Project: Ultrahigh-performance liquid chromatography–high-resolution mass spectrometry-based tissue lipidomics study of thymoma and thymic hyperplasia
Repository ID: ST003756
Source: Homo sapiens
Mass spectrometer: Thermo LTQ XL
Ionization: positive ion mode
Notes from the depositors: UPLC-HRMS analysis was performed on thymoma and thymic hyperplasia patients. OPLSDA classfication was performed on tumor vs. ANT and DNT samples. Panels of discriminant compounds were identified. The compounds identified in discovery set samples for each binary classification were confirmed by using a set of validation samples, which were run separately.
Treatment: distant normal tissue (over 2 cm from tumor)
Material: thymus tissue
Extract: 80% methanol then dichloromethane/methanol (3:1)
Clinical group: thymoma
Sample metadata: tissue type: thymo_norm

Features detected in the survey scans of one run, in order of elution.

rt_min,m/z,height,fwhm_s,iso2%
13.11,762.653,3.8e3,22,-
13.11,771.661,3.0e3,26,-
13.11,794.684,3.0e3,9,-
13.13,141.113,1.4e4,141,-
13.13,966.793,1.1e4,45,21
13.13,167.154,3.0e3,42,-
13.15,113.107,6.7e4,17,-
13.15,680.579,3.0e3,22,-
13.15,794.698,2.7e3,41,-
13.17,139.049,4.3e3,38,-
13.19,109.075,6.1e3,48,-
13.19,946.714,4.8e3,19,-
13.19,331.339,4.4e3,110,-
13.24,218.138,4.1e3,58,-
13.26,804.667,3.4e3,38,-
13.28,607.610,7.4e3,62,-
13.30,758.185,3.8e3,7,-
13.32,113.107,6.6e4,6,-
13.32,196.782,6.2e3,9,-
13.34,758.279,2.6e3,18,-
13.36,198.676,4.0e3,22,-
13.36,143.081,2.9e3,69,-
13.37,502.495,8.8e3,68,-
13.37,814.279,4.8e3,20,-
13.39,759.244,7.7e3,23,-
13.39,759.256,4.9e3,16,-
13.39,815.281,4.1e3,20,-
13.39,764.211,4.0e3,22,-
13.39,198.679,4.0e3,8,-
13.39,831.690,3.4e3,16,-
13.39,461.270,2.8e3,81,-
13.39,766.652,2.6e3,50,-
13.41,773.649,1.4e4,27,-
13.41,198.673,3.7e3,13,-
13.41,816.280,3.7e3,10,-
13.41,809.228,2.7e3,19,-
13.41,129.101,2.7e3,22,-
13.43,173.201,3.3e3,25,-
13.45,758.166,2.9e3,11,-
13.45,758.267,2.8e3,14,-
13.47,123.091,4.5e3,62,-
13.49,758.246,7.8e3,19,-
13.49,156.149,3.4e3,19,-
13.50,196.785,5.6e3,13,-
13.52,840.689,2.9e3,18,-
13.54,760.257,2.9e3,18,-
13.58,151.061,5.4e3,10,-
13.58,758.193,4.8e3,8,-
13.58,761.240,3.6e3,12,-
13.60,113.107,6.3e4,9,-
13.63,866.703,6.8e3,17,23
13.63,182.164,5.4e3,12,-
13.67,272.937,3.7e3,97,-
13.69,111.091,4.8e4,115,-
13.71,196.787,5.4e3,19,-
13.71,750.622,3.1e3,20,-
13.77,762.217,6.6e3,6,-
13.77,892.718,4.0e3,17,-
13.79,113.107,6.4e4,89,-
13.79,115.122,4.9e4,41,-
13.79,614.569,3.1e4,12,7
13.79,530.345,1.8e4,348,-
13.79,528.512,2.6e3,34,-
13.80,117.101,2.6e3,14,-
13.80,639.474,2.6e3,16,-
13.82,799.666,3.5e4,19,11
13.82,748.618,1.3e4,19,-
13.82,592.600,5.4e3,15,-
13.84,742.632,4.3e3,19,-
13.84,356.351,3.1e3,44,-
13.86,586.538,2.2e4,13,7
13.86,716.615,1.8e4,12,14
13.86,921.754,4.2e3,32,-
13.86,284.330,2.9e3,35,-
13.88,792.667,1.1e4,25,-
13.88,714.600,6.8e3,13,-
13.88,531.348,5.9e3,62,-
13.88,667.524,5.1e3,15,-
13.88,608.595,4.7e3,19,-
13.88,198.677,4.2e3,13,-
13.88,740.617,4.2e3,11,-
13.88,782.602,4.1e3,15,-
13.88,1186.015,2.9e3,10,-
13.88,790.556,2.5e3,30,-
13.89,688.585,4.1e4,11,-
13.89,810.679,3.7e4,11,11
13.89,775.636,9.9e3,17,-
13.89,313.273,3.5e3,11,-
13.89,1181.058,3.5e3,13,-
13.89,682.360,3.2e3,23,-
13.89,130.122,2.7e3,28,-
13.91,665.490,1.2e4,14,-
13.91,612.572,6.8e3,13,-
13.91,633.483,6.3e3,12,-
13.91,273.493,5.6e3,13,-
13.91,828.687,4.4e3,17,-
13.93,577.510,5.8e3,7,-
13.93,765.639,5.6e3,16,-
13.93,665.578,2.7e3,13,-
13.95,617.509,3.0e4,11,-
13.95,774.634,2.6e4,14,-
13.95,577.516,6.8e3,11,-
13.95,799.469,6.0e3,11,-
13.97,818.682,1.3e4,16,-
13.97,622.622,7.8e3,27,-
13.97,577.564,5.6e3,22,-
13.97,603.533,5.0e3,8,-
13.97,794.705,3.7e3,43,-
13.97,640.559,3.3e3,12,-
13.97,429.323,3.1e3,10,-
13.97,806.646,2.8e3,7,-
13.97,710.589,2.6e3,22,-
13.97,965.971,2.4e3,10,-
13.98,358.367,2.9e4,199,-
13.98,638.591,9.2e3,12,-
13.98,638.544,8.8e3,9,-
13.98,520.506,3.8e3,30,-
13.98,198.677,3.7e3,7,-
13.98,638.532,2.6e3,8,-
13.98,1002.829,2.5e3,15,-
13.98,124.038,2.5e3,12,-
14.00,784.664,5.6e4,8,13
14.00,643.524,2.8e4,13,-
14.00,790.652,1.1e4,12,-
14.00,196.789,7.2e3,23,-
14.00,604.531,6.6e3,6,-
14.00,339.288,4.9e3,13,-
14.00,640.601,4.4e3,15,-
14.00,994.822,3.2e3,26,-
14.00,939.763,3.0e3,22,-
14.00,300.201,2.4e3,17,-
14.00,621.542,2.4e3,13,-
14.02,691.505,1.3e4,12,-
14.02,866.705,6.5e3,9,-
14.02,819.685,6.1e3,18,-
14.02,198.682,3.6e3,19,-
14.02,796.657,3.5e3,13,-
14.02,338.340,3.2e3,46,-
14.02,851.713,3.0e3,18,-
14.02,694.630,3.0e3,8,-
14.02,1010.818,2.5e3,8,-
14.04,634.611,2.6e4,11,-
14.04,659.498,1.1e4,10,-
14.04,196.786,8.2e3,25,-
14.04,603.527,7.9e3,12,-
14.04,825.483,3.7e3,19,-
14.04,996.765,2.6e3,15,-
14.04,159.644,2.4e3,6,-
14.05,552.569,1.6e4,8,-
14.05,838.672,6.2e3,14,-
14.05,1134.782,5.9e3,11,-
14.05,402.392,4.2e3,33,-
14.05,432.235,3.1e3,19,-
14.05,198.672,2.8e3,17,-
14.07,488.392,5.7e3,41,-
14.07,864.688,4.8e3,12,-
14.07,892.720,4.8e3,11,-
14.07,550.553,3.7e3,16,-
14.07,736.604,3.5e3,17,-
14.09,275.277,4.2e3,36,-
14.09,767.639,3.0e3,18,-
14.09,368.423,2.9e3,32,-
14.11,850.709,4.7e3,16,-
14.11,597.626,3.7e3,8,-
14.11,852.689,3.1e3,22,-
14.12,516.423,2.0e4,56,-
14.12,437.343,1.8e4,66,-
14.12,304.299,4.7e3,35,-
14.12,980.771,3.7e3,18,-
14.12,457.434,3.3e3,21,-
14.12,171.185,2.4e3,9,-
14.14,651.673,7.6e3,8,-
14.14,1108.765,6.8e3,7,-
14.14,756.631,5.6e3,17,-
14.14,648.637,5.3e3,25,-
14.14,822.678,4.6e3,19,-
14.14,832.236,3.5e3,18,-
14.14,244.190,3.1e3,30,-
14.16,964.777,9.4e3,27,-
14.16,359.370,4.7e3,75,-
14.18,968.808,2.8e4,16,21
14.18,940.777,1.5e4,11,22
14.18,965.957,3.6e3,35,-
14.18,114.110,2.7e3,9,-
14.19,669.539,5.0e3,9,-
14.19,198.676,4.4e3,43,-
14.19,981.774,3.3e3,23,-
14.21,640.575,4.1e4,9,-
14.21,623.625,3.6e3,25,-
14.21,844.698,3.5e3,13,-
14.21,174.127,3.1e3,45,-
14.21,794.644,2.6e3,20,-
14.21,116.081,2.5e3,14,-
14.23,675.673,1.0e4,8,-
14.23,783.670,7.8e3,12,-
14.23,1146.321,3.6e3,5,-
14.25,630.616,2.7e4,6,17
14.25,716.637,2.0e4,8,-
14.25,688.605,1.2e4,9,-
14.26,801.681,1.5e4,15,-
